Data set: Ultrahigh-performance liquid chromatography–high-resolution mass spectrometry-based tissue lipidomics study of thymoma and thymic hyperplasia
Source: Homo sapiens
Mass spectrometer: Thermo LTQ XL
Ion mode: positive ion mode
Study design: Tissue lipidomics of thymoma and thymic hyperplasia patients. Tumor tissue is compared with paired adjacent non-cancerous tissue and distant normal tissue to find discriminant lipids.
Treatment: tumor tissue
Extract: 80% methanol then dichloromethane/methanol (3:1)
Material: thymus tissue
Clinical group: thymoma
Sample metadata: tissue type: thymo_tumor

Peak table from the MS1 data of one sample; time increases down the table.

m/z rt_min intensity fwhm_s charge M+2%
117.138 3.29 2.6e4 187 - -
698.497 3.33 3.7e4 12 1 8
516.424 3.39 5.8e4 8 1 -
111.091 3.41 1.0e5 9 - -
114.091 3.41 1.8e4 134 - -
159.149 3.41 1.4e4 72 - -
156.149 3.41 1.2e4 82 - -
185.164 3.44 2.2e4 97 - -
118.086 3.46 9.4e4 13 - -
132.101 3.48 9.1e4 5 - -
143.154 3.52 2.0e4 93 - -
860.541 3.52 1.3e4 24 1 -
116.106 3.54 2.9e4 191 - -
383.362 3.54 1.9e4 9 1 -
182.165 3.56 1.4e4 128 - -
536.502 3.58 3.4e4 31 - -
111.091 3.62 1.1e5 10 - -
157.133 3.62 2.0e4 137 - -
250.956 3.64 4.8e4 88 - -
184.073 3.70 1.3e5 45 - -
177.033 3.72 1.1e5 25 - -
237.091 3.73 1.2e5 188 - -
592.468 3.73 1.9e4 11 1 -
556.528 3.77 3.5e4 9 1 -
100.111 3.77 2.2e4 192 - -
171.149 3.79 3.6e4 241 - -
141.138 3.81 3.2e4 187 - -
279.159 3.83 4.9e4 218 - -
296.331 3.83 2.8e4 11 1 -
104.106 3.85 6.0e4 59 - -
115.122 3.87 1.2e5 6 - -
174.160 3.87 8.5e4 213 - -
184.180 3.87 4.8e4 180 - -
111.091 3.89 1.1e5 8 - -
269.284 3.89 4.8e4 23 1 -
311.330 3.92 6.1e4 23 - -
726.527 4.00 1.8e4 9 1 -
324.216 4.04 2.6e4 80 1 -
118.086 4.06 8.6e4 21 - -
115.122 4.07 1.1e5 11 - -
111.091 4.07 9.9e4 11 - -
116.143 4.07 2.9e4 152 - -
492.460 4.07 1.7e4 8 1 -
429.372 4.17 1.0e5 8 1 -
448.390 4.17 7.6e4 10 1 2
492.439 4.17 2.7e4 8 1 -
132.101 4.21 8.9e4 42 - -
886.558 4.21 7.4e4 13 1 11
383.362 4.21 1.3e4 7 1 -
838.556 4.22 2.9e4 10 - -
367.335 4.24 2.3e4 7 1 -
115.122 4.26 1.1e5 10 - -
476.408 4.26 3.1e4 8 1 -
384.346 4.28 3.3e4 76 1 -
431.350 4.28 1.7e4 8 1 -
139.122 4.30 5.2e4 190 - -
118.086 4.32 8.9e4 25 - -
358.367 4.32 2.8e4 112 1 7
530.345 4.32 1.9e4 80 - -
800.577 4.32 1.3e4 14 1 -
828.551 4.34 2.3e4 12 1 11
816.572 4.37 2.5e4 14 1 13
512.517 4.41 4.2e4 9 1 -
513.520 4.41 1.6e4 9 - -
512.541 4.41 1.4e4 12 - -
924.556 4.44 3.4e4 9 1 17
862.556 4.46 3.9e4 14 1 12
878.566 4.48 2.0e4 9 1 21
111.091 4.50 9.2e4 8 - -
512.532 4.50 1.4e4 10 1 -
448.434 4.53 1.7e4 7 1 -
888.572 4.55 1.9e4 15 1 17
719.566 4.55 1.5e4 13 1 -
826.592 4.57 1.6e4 17 - -
118.086 4.58 8.8e4 26 - -
184.073 4.58 8.0e4 55 - -
702.504 4.60 2.1e4 9 1 6
115.122 4.62 9.7e4 8 - -
430.407 4.69 1.8e4 66 1 -
842.588 4.71 1.5e4 18 1 13
115.122 4.73 9.0e4 8 - -
436.341 4.73 8.5e4 108 - -
111.091 4.73 8.3e4 9 - -
900.558 4.73 7.1e4 9 1 11
429.404 4.75 1.1e5 71 - -
385.345 4.78 1.6e4 6 1 -
437.344 4.78 1.6e4 88 - -
778.537 4.80 9.8e4 10 1 -
516.424 4.80 9.2e4 9 1 3
866.588 4.80 2.9e4 15 1 13
726.528 4.80 2.8e4 11 1 -
115.122 4.87 8.5e4 10 - -
880.582 4.89 2.8e4 9 1 15
111.091 4.94 7.6e4 10 - -
812.542 4.94 4.1e4 10 1 -
548.517 4.94 3.5e4 8 1 8
876.557 4.94 1.8e4 11 1 14
428.364 4.96 4.7e4 11 1 -
889.575 4.96 1.6e4 15 1 -
864.573 5.00 6.8e4 13 1 -
103.111 5.02 1.9e4 101 - -
686.554 5.02 1.5e4 9 1 -
926.571 5.02 1.2e4 11 - -
678.506 5.03 1.4e5 9 1 4
118.086 5.03 8.6e4 6 - -
840.573 5.05 1.2e5 17 1 7
888.572 5.05 3.1e4 16 - -
508.470 5.05 2.4e4 6 1 -
574.532 5.05 1.7e4 7 1 -
132.101 5.07 8.3e4 110 - -
902.610 5.09 1.8e4 18 1 21
728.521 5.14 1.1e5 8 1 5
812.520 5.16 2.4e4 10 1 13
584.559 5.16 1.7e4 10 1 -
121.122 5.18 1.0e5 40 - -
594.483 5.19 1.3e4 10 - -
762.505 5.21 2.9e4 10 1 8
268.299 5.21 1.3e4 8 1 -
831.548 5.21 1.3e4 10 1 -
764.542 5.23 6.4e4 7 1 6
795.563 5.24 7.5e4 9 1 8
860.563 5.29 3.5e4 11 1 14
928.588 5.29 1.5e4 7 1 16
100.064 5.33 2.5e4 7 - -
773.532 5.34 1.5e4 5 1 -
818.588 5.36 6.5e4 6 1 9
886.578 5.36 1.6e4 7 1 -
128.193 5.36 1.5e4 4 - -
742.535 5.36 1.4e4 13 - -
734.567 5.36 1.3e4 12 1 -
111.091 5.38 7.7e4 20 - -
1170.745 5.38 3.8e4 7 1 19
774.563 5.38 3.4e4 9 1 12
880.581 5.38 3.0e4 8 1 29
926.571 5.38 2.0e4 7 1 -
890.587 5.38 2.0e4 19 1 17
445.366 5.39 4.6e4 22 1 -
780.516 5.39 2.0e4 14 - -
429.371 5.39 1.6e4 28 1 -
780.602 5.39 1.4e4 13 1 -
730.500 5.39 1.4e4 6 1 -
115.122 5.41 9.5e4 28 - -
118.086 5.41 8.7e4 90 - -
145.169 5.41 5.5e4 133 - -
730.560 5.41 2.6e4 11 1 -
324.216 5.41 1.9e4 7 - -
840.586 5.41 1.9e4 7 1 -
826.592 5.43 2.1e4 11 1 -
121.122 5.46 1.1e5 10 - -
792.552 5.46 7.4e4 8 1 9
672.540 5.49 1.4e4 8 1 -
122.080 5.52 3.5e4 17 - -
148.060 5.52 1.9e4 11 - -
712.490 5.52 1.8e4 10 - -
273.493 5.52 1.4e4 6 - -
198.717 5.52 1.3e4 10 - -
807.606 5.54 7.2e4 9 1 35
807.490 5.54 2.2e4 11 1 -
757.589 5.54 2.0e4 7 - -
201.770 5.54 1.3e4 8 - -
677.557 5.55 8.0e4 8 1 7
814.554 5.55 4.4e4 9 1 -
201.645 5.55 3.5e4 13 2 -
196.840 5.55 2.8e4 9 - -
807.462 5.55 2.5e4 8 - -
428.387 5.55 1.8e4 12 1 -
1175.697 5.55 1.7e4 13 1 -
416.363 5.55 1.4e4 8 - -
885.536 5.55 1.4e4 7 2 -
806.341 5.55 1.4e4 13 2 -
795.514 5.55 1.3e4 6 - -
807.445 5.55 1.3e4 13 - -
883.530 5.55 1.3e4 11 2 -
755.519 5.55 1.2e4 9 - -
807.548 5.57 1.0e5 10 1 -
922.535 5.57 3.2e4 9 1 -
841.549 5.57 2.0e4 7 2 -
201.895 5.57 1.7e4 11 - -
1192.815 5.57 1.6e4 7 1 -
806.637 5.58 5.8e4 11 1 19
756.528 5.58 5.4e4 16 - -
505.758 5.58 4.2e4 6 2 -
861.544 5.58 3.0e4 6 2 -
806.722 5.58 2.5e4 9 1 -
283.741 5.58 2.4e4 12 - -
908.539 5.58 2.2e4 5 2 -
1194.810 5.58 2.1e4 5 1 -
806.428 5.58 2.0e4 14 3 -
806.375 5.58 1.7e4 5 3 -
866.587 5.58 1.7e4 9 1 -
850.533 5.58 1.5e4 10 2 -
283.018 5.58 1.5e4 14 - -
480.751 5.58 1.4e4 7 2 -
1181.323 5.58 1.4e4 9 - -
311.013 5.60 1.3e5 18 1 -
806.477 5.60 3.6e4 11 1 -
806.662 5.60 3.6e4 11 1 17
828.548 5.60 3.1e4 11 1 -
105.042 5.60 2.5e4 9 - -
386.377 5.60 2.5e4 9 1 -
